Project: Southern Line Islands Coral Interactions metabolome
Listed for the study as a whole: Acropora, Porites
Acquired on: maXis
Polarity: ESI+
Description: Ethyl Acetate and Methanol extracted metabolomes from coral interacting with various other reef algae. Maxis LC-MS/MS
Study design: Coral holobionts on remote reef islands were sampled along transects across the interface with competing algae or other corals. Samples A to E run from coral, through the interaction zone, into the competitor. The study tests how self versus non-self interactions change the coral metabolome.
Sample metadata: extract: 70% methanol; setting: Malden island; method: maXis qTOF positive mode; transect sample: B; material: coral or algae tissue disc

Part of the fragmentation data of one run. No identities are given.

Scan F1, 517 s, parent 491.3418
109.1026 (45), 135.1166 (86), 139.1464 (44), 153.0421 (42), 224.9026 (44), 259.1977 (48), 288.9163 (48), 315.1451 (48), 393.1965 (42), 402.3185 (47), 407.2038 (43), 423.2213 (100), 423.3399 (58), 424.2360 (43), 469.2130 (45), 489.3083 (60), 489.3349 (92), 489.3853 (79)

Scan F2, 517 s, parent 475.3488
123.0157 (48), 131.0845 (46), 143.0783 (44), 172.1169 (50), 192.1892 (45), 193.0788 (43), 195.1697 (54), 263.1315 (47), 279.2263 (58), 343.2085 (54), 361.1511 (47), 361.2229 (45), 387.3175 (44), 401.2202 (47), 473.2803 (100), 473.3218 (63), 473.3531 (44), 473.3899 (61)

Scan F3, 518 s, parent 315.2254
91.0545 (40), 107.0862 (100), 108.0936 (49), 109.1038 (48), 145.1012 (42), 150.1098 (53), 171.1105 (41), 177.1293 (40), 177.1777 (60), 187.1512 (40), 196.1164 (44), 203.0701 (41), 212.0710 (42), 215.1837 (44), 220.0784 (44), 234.0714 (45), 247.1672 (45), 247.8937 (40)

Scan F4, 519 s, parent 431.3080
119.0938 (78), 139.1183 (68), 154.9820 (54), 202.1324 (67), 251.1225 (58), 265.1081 (61), 311.2951 (100), 319.2289 (53), 333.1603 (56), 345.2249 (53), 347.2257 (52), 375.2513 (100), 376.2159 (53), 385.2687 (95), 388.1338 (54), 389.0479 (86), 429.3266 (95), 431.3050 (75)

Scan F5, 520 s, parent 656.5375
96.9315 (8), 123.1196 (8), 144.0777 (9), 169.1570 (21), 170.1589 (8), 171.1079 (8), 175.1172 (9), 259.2075 (8), 274.1311 (9), 361.1551 (10), 373.1645 (8), 373.2760 (8), 373.8261 (9), 499.7708 (9), 621.2133 (8), 653.2557 (10), 654.5336 (13), 656.5452 (100)

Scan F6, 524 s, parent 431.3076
77.0524 (38), 118.9722 (41), 121.0370 (42), 147.0432 (44), 155.0068 (39), 158.9594 (52), 186.2374 (43), 187.1442 (39), 188.9745 (44), 219.1109 (47), 251.0594 (38), 263.1317 (44), 275.1637 (86), 345.2137 (38), 369.7388 (54), 413.3031 (68), 429.3343 (45), 431.3103 (100)

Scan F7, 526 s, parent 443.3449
105.0915 (21), 125.1308 (18), 129.0710 (18), 147.1205 (23), 159.1225 (20), 163.0888 (24), 163.1091 (20), 174.9750 (21), 194.1035 (18), 243.2370 (19), 255.2078 (20), 267.2058 (18), 271.2095 (26), 284.9462 (18), 385.2128 (18), 385.3116 (34), 399.2491 (23), 443.3473 (100)

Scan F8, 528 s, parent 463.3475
91.0640 (67), 95.0846 (55), 109.1023 (100), 111.0793 (57), 113.0832 (57), 127.1112 (60), 205.0888 (66), 240.2630 (65), 293.1724 (57), 295.7031 (53), 314.1461 (60), 345.2433 (55), 374.3534 (61), 417.2378 (53), 432.4180 (74), 447.2762 (54), 449.4439 (88), 461.3588 (87)

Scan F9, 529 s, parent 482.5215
93.0807 (7), 104.1042 (7), 109.0996 (12), 110.1039 (10), 121.0970 (12), 123.1173 (10), 139.1089 (7), 242.8398 (7), 243.2323 (17), 244.2345 (10), 254.2869 (18), 258.2751 (7), 383.1852 (7), 425.1754 (8), 464.5281 (15), 465.5218 (12), 480.5167 (8), 482.5276 (100)

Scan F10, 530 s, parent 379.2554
98.9837 (100), 99.0079 (17), 109.0996 (17), 133.0860 (18), 152.0621 (20), 153.0331 (19), 155.0097 (63), 159.0321 (17), 175.1514 (17), 181.0828 (20), 209.0153 (18), 231.0482 (20), 249.1864 (17), 265.0983 (17), 265.1275 (17), 277.1814 (18), 293.1519 (17), 306.1716 (17)

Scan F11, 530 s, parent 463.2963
165.0953 (49), 165.1286 (40), 181.0828 (40), 190.1172 (42), 193.0954 (46), 205.1230 (73), 276.2576 (42), 301.1736 (41), 371.2022 (47), 375.3233 (47), 377.2781 (41), 401.2972 (100), 403.2654 (50), 443.3418 (62), 446.3464 (49), 461.2534 (98), 461.3337 (60), 461.3505 (95)

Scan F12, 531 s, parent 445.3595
119.0916 (4), 137.0158 (4), 137.0554 (7), 144.1111 (4), 191.8970 (5), 213.0663 (4), 219.1021 (4), 225.9815 (5), 258.0967 (4), 335.3704 (5), 359.2486 (6), 359.3052 (5), 370.3821 (4), 425.2586 (4), 433.3605 (5), 443.2151 (4), 443.2696 (4), 445.3648 (100)

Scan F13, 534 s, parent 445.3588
123.0423 (6), 135.0820 (5), 135.1193 (6), 141.0574 (5), 153.0554 (5), 156.9557 (5), 181.1231 (5), 188.1109 (6), 193.0939 (6), 207.1750 (5), 309.9692 (5), 334.2451 (5), 335.1978 (5), 373.3106 (5), 419.1836 (5), 443.3150 (9), 443.3448 (14), 445.3635 (100)

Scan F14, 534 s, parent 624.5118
119.0861 (55), 142.0493 (35), 145.1013 (58), 155.1134 (35), 157.0995 (52), 163.1142 (52), 172.0569 (39), 200.1592 (42), 221.1516 (100), 265.1941 (54), 281.1721 (54), 311.2191 (38), 331.2389 (41), 621.4153 (74), 622.0183 (47), 622.4250 (54), 622.5038 (36), 624.5210 (97)

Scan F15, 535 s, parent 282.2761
103.0549 (69), 105.0670 (80), 110.0893 (70), 114.9578 (91), 119.0829 (100), 123.0776 (76), 123.1152 (83), 135.0912 (96), 146.1107 (67), 147.1157 (65), 149.1311 (67), 167.1451 (91), 169.9850 (78), 173.1290 (76), 178.1221 (69), 184.1154 (87), 229.0468 (70), 252.0792 (74)

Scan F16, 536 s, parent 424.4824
95.0827 (19), 97.1040 (9), 111.1150 (10), 116.9876 (10), 123.0840 (10), 137.1324 (17), 138.1013 (9), 151.1510 (10), 175.0382 (10), 221.1604 (10), 222.0819 (9), 276.1685 (10), 279.1900 (9), 294.1582 (11), 295.1456 (10), 297.1562 (10), 313.2061 (17), 424.4883 (100)

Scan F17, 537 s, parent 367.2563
95.0837 (100), 109.0975 (45), 110.0609 (80), 121.0655 (89), 121.0990 (98), 138.1037 (53), 142.9379 (55), 145.1020 (49), 158.0773 (55), 164.9215 (49), 166.1225 (70), 183.0569 (49), 210.9687 (54), 237.1204 (59), 251.1280 (46), 267.1245 (51), 299.1702 (48), 324.3254 (46)

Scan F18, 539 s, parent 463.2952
98.9644 (17), 121.1027 (15), 149.1020 (16), 182.0860 (15), 185.1201 (17), 193.1287 (15), 251.1257 (21), 279.1459 (14), 283.0176 (14), 351.1769 (35), 354.1927 (15), 405.2625 (14), 443.3507 (16), 460.3611 (32), 461.2625 (29), 461.3137 (20), 461.3516 (33), 463.3008 (100)

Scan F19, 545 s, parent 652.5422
123.1151 (13), 165.1648 (18), 196.1024 (11), 205.0803 (11), 223.0957 (20), 272.1609 (10), 341.2451 (11), 366.2567 (11), 368.3547 (10), 589.3666 (15), 590.3748 (12), 591.4223 (11), 627.5494 (10), 649.3906 (11), 650.3682 (11), 650.4035 (23), 650.5341 (23), 652.5480 (100)

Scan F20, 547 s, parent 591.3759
109.1059 (23), 133.0862 (26), 193.0873 (27), 209.1220 (24), 221.1250 (23), 279.1914 (28), 281.1368 (41), 285.2782 (24), 298.3051 (100), 319.1509 (23), 319.2291 (25), 381.3332 (26), 419.2833 (24), 533.3471 (24), 544.2689 (23), 588.2304 (29), 589.3712 (29), 589.4560 (48)

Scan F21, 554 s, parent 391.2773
123.0402 (23), 125.1377 (13), 145.0662 (12), 149.0240 (100), 149.1070 (12), 150.0232 (13), 159.1127 (13), 165.1288 (13), 167.0372 (14), 247.1268 (13), 261.1405 (18), 277.1375 (14), 319.2293 (12), 334.2164 (12), 375.2826 (12), 389.1741 (14), 389.2501 (58), 389.3001 (19)

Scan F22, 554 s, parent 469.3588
116.0509 (9), 139.1490 (10), 150.0905 (10), 153.0506 (10), 167.1067 (10), 172.1186 (9), 192.1013 (10), 225.1448 (12), 295.1596 (10), 300.1629 (10), 305.1326 (21), 331.2429 (10), 361.1935 (100), 361.2426 (11), 466.5293 (13), 467.2887 (17), 467.8094 (9), 469.3624 (36)

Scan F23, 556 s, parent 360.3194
102.9500 (64), 108.9626 (62), 110.0519 (79), 123.0827 (80), 135.0520 (80), 147.1159 (71), 151.0674 (75), 158.9621 (77), 196.8839 (84), 198.1539 (100), 199.1385 (93), 204.0443 (68), 207.1628 (96), 216.1631 (70), 233.0679 (75), 249.1396 (68), 303.1971 (84), 304.1971 (70)

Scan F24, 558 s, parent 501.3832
123.1174 (12), 177.1619 (12), 212.0131 (11), 275.1607 (11), 279.1569 (16), 305.2160 (12), 357.3112 (13), 369.2647 (13), 391.2864 (18), 411.3680 (12), 415.2177 (13), 433.3650 (12), 471.3113 (11), 485.3883 (16), 487.3264 (12), 499.3387 (16), 499.3795 (16), 501.3899 (100)

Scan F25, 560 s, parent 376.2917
83.0165 (46), 158.1099 (41), 169.0522 (44), 189.1498 (100), 193.9013 (62), 198.1573 (49), 207.1594 (96), 215.1634 (46), 223.0352 (41), 233.1346 (46), 251.1132 (44), 253.1137 (54), 257.1449 (42), 289.1819 (43), 315.2762 (51), 318.1702 (55), 321.1702 (55), 374.3383 (43)

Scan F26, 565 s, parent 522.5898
90.9159 (9), 95.0870 (9), 109.1017 (7), 155.0638 (7), 201.1686 (8), 205.1288 (8), 229.1101 (8), 307.2314 (7), 317.2138 (8), 351.1749 (7), 386.1913 (8), 389.1894 (7), 393.1574 (16), 433.4020 (8), 464.5206 (10), 470.1235 (7), 520.3111 (8), 522.5956 (100)

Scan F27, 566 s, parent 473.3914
107.0841 (19), 109.0996 (19), 116.0530 (21), 172.1137 (38), 179.0744 (22), 181.0990 (20), 242.9268 (19), 261.1338 (20), 271.2588 (20), 277.1673 (19), 281.2290 (19), 337.0712 (22), 361.1589 (19), 387.2307 (22), 413.3361 (21), 471.3469 (49), 471.3741 (29), 473.3979 (100)

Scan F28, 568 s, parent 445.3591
109.1017 (23), 137.0997 (26), 141.1210 (25), 149.0461 (28), 163.1041 (23), 235.1415 (23), 263.1221 (22), 301.7025 (23), 306.7327 (37), 317.2016 (23), 333.2778 (23), 379.1789 (24), 388.1691 (22), 391.2496 (23), 404.3574 (22), 443.3118 (26), 443.3478 (88), 445.3648 (100)

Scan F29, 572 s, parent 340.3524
91.0488 (10), 95.0866 (18), 97.1021 (8), 100.0803 (8), 113.0579 (9), 125.0975 (9), 151.1579 (10), 157.0684 (9), 167.1220 (9), 170.1538 (9), 187.1132 (9), 224.9058 (9), 236.1774 (11), 257.1065 (8), 259.7238 (10), 271.3146 (9), 338.3390 (10), 340.3564 (100)

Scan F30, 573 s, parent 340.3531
100.0842 (10), 116.1087 (9), 123.1151 (8), 125.1375 (10), 128.1050 (9), 130.1610 (8), 145.1380 (9), 151.1480 (8), 170.1570 (11), 180.1761 (8), 185.0415 (9), 197.0429 (9), 226.1791 (11), 240.2384 (13), 264.2662 (9), 270.3220 (12), 322.2195 (10), 340.3559 (100)

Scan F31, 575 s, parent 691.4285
251.0918 (61), 284.3015 (64), 290.9750 (45), 307.1490 (44), 312.8317 (44), 325.1654 (51), 335.2319 (56), 350.1648 (43), 354.3701 (61), 389.2521 (47), 454.2659 (44), 466.5285 (100), 467.5470 (55), 631.4160 (83), 632.4468 (48), 687.4839 (46), 688.5665 (53), 689.5075 (73)

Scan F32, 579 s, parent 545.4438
119.0504 (15), 158.9669 (13), 179.1409 (12), 249.1488 (14), 259.1690 (12), 320.9703 (14), 333.2051 (13), 441.3757 (13), 455.4150 (14), 457.4413 (38), 483.4536 (19), 485.4010 (14), 525.3969 (15), 527.4448 (36), 528.4468 (19), 543.3287 (29), 543.4260 (70), 545.4496 (100)

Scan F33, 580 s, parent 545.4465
140.1508 (16), 155.1481 (15), 193.0457 (14), 334.2778 (14), 375.3134 (15), 403.3254 (15), 429.2558 (16), 457.4401 (52), 458.4415 (25), 483.4468 (19), 485.3871 (19), 527.4408 (58), 528.4443 (27), 535.3527 (17), 540.3565 (16), 543.3201 (15), 543.4398 (60), 545.4474 (100)

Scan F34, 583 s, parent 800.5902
104.9935 (10), 186.1234 (13), 215.1049 (13), 231.0664 (11), 243.9422 (14), 313.1732 (11), 327.9938 (11), 338.3367 (14), 375.3361 (11), 458.1259 (11), 466.5334 (100), 467.5317 (16), 468.5452 (18), 493.2389 (11), 600.2598 (11), 797.6766 (15), 798.6595 (18), 800.5989 (85)

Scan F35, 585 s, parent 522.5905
109.1045 (7), 124.1220 (5), 173.0164 (7), 207.1835 (5), 237.1786 (6), 251.1938 (6), 252.8697 (5), 270.3190 (5), 307.1162 (6), 310.2004 (8), 385.1788 (8), 461.2795 (7), 464.5255 (6), 465.3238 (5), 466.2516 (6), 481.3628 (6), 520.3082 (9), 522.5954 (100)

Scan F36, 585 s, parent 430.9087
95.0905 (20), 97.1079 (21), 126.1436 (19), 158.9638 (100), 165.0902 (21), 191.1010 (20), 226.9523 (79), 291.1617 (25), 311.2974 (32), 314.8591 (19), 317.2086 (29), 371.1808 (27), 374.9467 (18), 388.3572 (30), 428.2858 (19), 428.3779 (20), 429.2895 (59), 429.3295 (38)

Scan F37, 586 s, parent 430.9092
114.0866 (23), 137.0531 (21), 158.9640 (38), 191.1835 (23), 223.1688 (19), 226.9500 (100), 227.9624 (21), 261.2116 (20), 265.2248 (21), 311.2946 (38), 369.2223 (21), 369.2720 (20), 375.2937 (19), 389.2010 (23), 395.2438 (21), 429.2303 (33), 429.3239 (63), 429.3663 (26)

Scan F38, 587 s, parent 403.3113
124.1331 (24), 177.0929 (30), 207.0575 (24), 223.2818 (25), 235.2330 (22), 263.2027 (23), 275.1208 (22), 281.1188 (24), 283.2553 (23), 285.1881 (30), 291.1174 (23), 331.2052 (24), 337.1552 (23), 347.2100 (23), 360.1873 (26), 382.0834 (23), 385.1671 (23), 403.3127 (100)

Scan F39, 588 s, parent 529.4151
158.9620 (12), 188.1028 (16), 206.9374 (14), 223.0946 (13), 259.2814 (12), 279.1967 (13), 299.1841 (13), 301.2137 (12), 315.1526 (14), 319.1961 (12), 367.1068 (12), 417.8482 (12), 487.3873 (17), 488.3447 (14), 526.3444 (12), 527.3516 (17), 527.4395 (26), 529.4217 (100)

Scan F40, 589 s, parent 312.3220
97.1021 (11), 98.0990 (12), 107.9634 (10), 109.0664 (12), 109.0996 (10), 114.0930 (12), 121.0984 (11), 135.1171 (10), 137.0578 (15), 163.0355 (15), 177.0797 (11), 182.0834 (12), 198.2182 (13), 199.1159 (10), 209.1364 (12), 278.1667 (10), 310.1305 (11), 312.3257 (100)

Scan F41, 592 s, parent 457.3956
109.0977 (27), 123.0446 (21), 138.0360 (25), 153.1269 (21), 188.9885 (25), 191.1040 (22), 236.0491 (22), 239.1047 (29), 244.2006 (20), 269.2402 (22), 299.1465 (25), 301.1344 (21), 316.1606 (25), 371.1757 (22), 399.2869 (29), 401.2899 (32), 425.3067 (21), 457.3974 (100)

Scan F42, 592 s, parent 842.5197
195.1034 (19), 216.9188 (18), 220.9387 (17), 226.9503 (23), 361.2652 (16), 379.2142 (17), 418.2636 (18), 459.2476 (16), 465.2386 (20), 466.5354 (100), 467.5411 (38), 498.8982 (19), 639.2669 (24), 687.4832 (18), 772.4503 (24), 774.5515 (67), 775.5487 (47), 840.5804 (17)

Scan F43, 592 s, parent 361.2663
90.9900 (52), 104.9672 (52), 134.0316 (53), 153.0457 (47), 163.1526 (45), 175.0700 (51), 191.1067 (44), 197.1158 (44), 221.1163 (52), 226.9523 (95), 233.1165 (51), 238.1209 (54), 247.1331 (54), 261.0151 (57), 315.1528 (53), 320.3319 (46), 345.2402 (57), 359.2139 (100)

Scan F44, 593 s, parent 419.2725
136.1205 (39), 216.0695 (34), 217.1171 (35), 233.1196 (32), 268.1896 (39), 295.1938 (45), 297.2801 (34), 301.2155 (53), 324.9948 (32), 347.2030 (36), 373.3033 (34), 373.8650 (35), 399.1596 (33), 417.2018 (47), 417.2256 (100), 417.2630 (49), 417.2925 (82), 417.3745 (39)

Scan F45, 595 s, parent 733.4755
109.1039 (51), 137.1422 (48), 166.1252 (47), 174.9331 (81), 221.1558 (53), 226.9464 (65), 288.9283 (47), 293.1421 (45), 347.7372 (45), 466.5329 (91), 467.5316 (100), 480.5186 (65), 669.4264 (55), 730.5270 (89), 730.6028 (51), 731.4890 (63), 731.5734 (75), 731.6501 (56)

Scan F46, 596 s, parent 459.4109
61.0139 (11), 113.0728 (9), 120.9714 (8), 152.1457 (8), 181.0884 (8), 245.0753 (8), 289.2564 (11), 333.1982 (8), 399.1435 (12), 401.3237 (8), 403.2215 (9), 433.2324 (9), 445.2879 (9), 451.2212 (10), 457.3313 (15), 457.3648 (23), 457.4006 (33), 459.4151 (100)

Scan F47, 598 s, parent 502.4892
111.0039 (34), 128.0781 (29), 162.9441 (26), 165.0955 (25), 170.1357 (23), 203.1071 (31), 275.1346 (25), 362.2796 (26), 389.3427 (27), 403.2325 (33), 435.2398 (39), 441.4113 (24), 499.3654 (33), 499.5496 (31), 500.3017 (24), 500.5196 (100), 500.7870 (24), 502.4953 (79)

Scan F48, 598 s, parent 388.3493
123.0468 (53), 149.0243 (100), 150.0343 (79), 163.0432 (48), 179.1411 (48), 184.9767 (47), 196.0329 (48), 229.1223 (48), 239.1785 (51), 243.0665 (63), 263.1609 (53), 269.2466 (48), 277.1419 (47), 315.7748 (50), 317.2412 (49), 331.1848 (58), 345.2060 (49), 373.1916 (50)

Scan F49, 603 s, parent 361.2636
91.0526 (69), 104.9684 (79), 109.0498 (73), 123.0799 (79), 149.0267 (100), 157.0181 (68), 158.9651 (92), 162.1320 (73), 188.9856 (61), 190.1201 (65), 211.0896 (69), 249.1521 (60), 261.1275 (82), 303.1910 (66), 333.2417 (66), 346.2392 (79), 354.4088 (68), 359.2562 (63)

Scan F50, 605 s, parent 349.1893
107.0863 (54), 123.0733 (56), 136.0508 (67), 137.0928 (68), 147.0675 (74), 150.0880 (67), 158.9043 (56), 166.0431 (61), 169.0859 (70), 206.1508 (58), 207.0978 (64), 215.0467 (94), 219.0964 (78), 255.1540 (55), 331.2065 (68), 340.8017 (65), 347.2085 (100), 347.2535 (96)

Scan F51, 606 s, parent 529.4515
105.0773 (4), 122.0949 (4), 123.0402 (4), 135.0821 (4), 158.9776 (4), 191.0654 (4), 203.1003 (4), 238.9232 (4), 277.1884 (4), 281.0958 (4), 307.1131 (4), 323.8655 (4), 329.2426 (4), 373.2264 (4), 395.2285 (4), 526.3589 (4), 527.4423 (34), 529.4573 (100)

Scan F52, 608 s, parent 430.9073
90.9730 (34), 109.1018 (34), 111.0438 (35), 149.0981 (41), 158.9642 (76), 163.1136 (60), 179.0692 (49), 179.0879 (40), 189.1280 (35), 259.2078 (40), 265.1765 (36), 311.2917 (44), 312.2984 (50), 317.1878 (46), 327.1477 (49), 345.1884 (38), 429.2527 (100), 429.3179 (96)

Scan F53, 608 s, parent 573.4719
105.0712 (37), 123.0417 (45), 125.0954 (34), 177.1726 (36), 195.0783 (32), 221.1135 (32), 301.2106 (54), 302.1836 (37), 318.1989 (43), 349.2188 (35), 371.1595 (39), 406.9716 (37), 499.3586 (33), 504.4240 (34), 513.4146 (35), 571.4229 (43), 571.4690 (100), 571.4982 (90)

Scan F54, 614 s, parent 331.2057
96.0421 (14), 107.9676 (15), 111.1215 (12), 121.0991 (16), 123.0842 (13), 151.1115 (13), 164.9268 (16), 177.0878 (14), 191.1701 (10), 220.1082 (16), 229.1012 (13), 240.2628 (13), 271.1214 (11), 313.1949 (9), 316.1536 (15), 318.1705 (8), 329.1922 (15), 331.2081 (100)

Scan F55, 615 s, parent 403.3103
148.1218 (36), 149.0583 (35), 172.0779 (38), 196.1751 (36), 215.0291 (54), 220.1080 (50), 225.0820 (34), 253.1707 (41), 267.1261 (37), 275.1607 (39), 278.2896 (41), 283.2697 (34), 283.3158 (36), 345.1808 (36), 367.9425 (37), 377.2360 (36), 387.2405 (37), 401.2961 (100)

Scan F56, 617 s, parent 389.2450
113.9167 (8), 120.9846 (8), 145.0230 (9), 145.0638 (8), 149.0254 (10), 163.0153 (8), 178.9946 (9), 223.1631 (11), 235.1295 (10), 238.0962 (10), 241.0815 (9), 256.1406 (8), 279.0839 (8), 298.2863 (10), 303.2335 (9), 387.1944 (12), 387.2361 (15), 389.2507 (100)

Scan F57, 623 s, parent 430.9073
90.9768 (18), 108.0876 (18), 142.0590 (20), 158.9645 (100), 226.9513 (30), 228.1774 (25), 235.0900 (19), 262.2159 (20), 265.0988 (20), 311.2937 (49), 319.1902 (20), 343.1428 (24), 371.2603 (36), 414.3367 (23), 422.3156 (19), 429.2204 (23), 429.2846 (45), 429.3214 (26)

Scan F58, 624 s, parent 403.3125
111.0816 (41), 123.0424 (75), 132.9967 (42), 137.0579 (36), 145.0830 (35), 159.0800 (35), 178.0585 (42), 193.0856 (46), 213.1479 (37), 249.1082 (43), 268.1309 (43), 277.1387 (40), 303.1981 (35), 337.1336 (38), 385.2066 (37), 387.2602 (45), 401.3046 (62), 403.3089 (100)

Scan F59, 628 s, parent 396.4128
95.0886 (38), 107.9696 (36), 111.0438 (66), 123.0380 (38), 151.1237 (34), 152.0770 (34), 163.1220 (37), 172.1709 (55), 181.1179 (38), 200.2030 (38), 204.0955 (36), 206.1709 (35), 228.2254 (62), 241.1249 (34), 261.1469 (44), 284.2954 (100), 285.2983 (77), 307.2044 (35)

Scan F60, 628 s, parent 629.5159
123.0415 (27), 152.0721 (17), 166.9497 (17), 203.1015 (17), 220.9328 (28), 288.9203 (50), 319.2328 (23), 357.1295 (18), 401.2261 (18), 403.3339 (19), 513.4673 (19), 529.4705 (25), 557.4096 (18), 563.3793 (23), 570.4785 (30), 627.4123 (37), 627.4531 (25), 627.5297 (100)
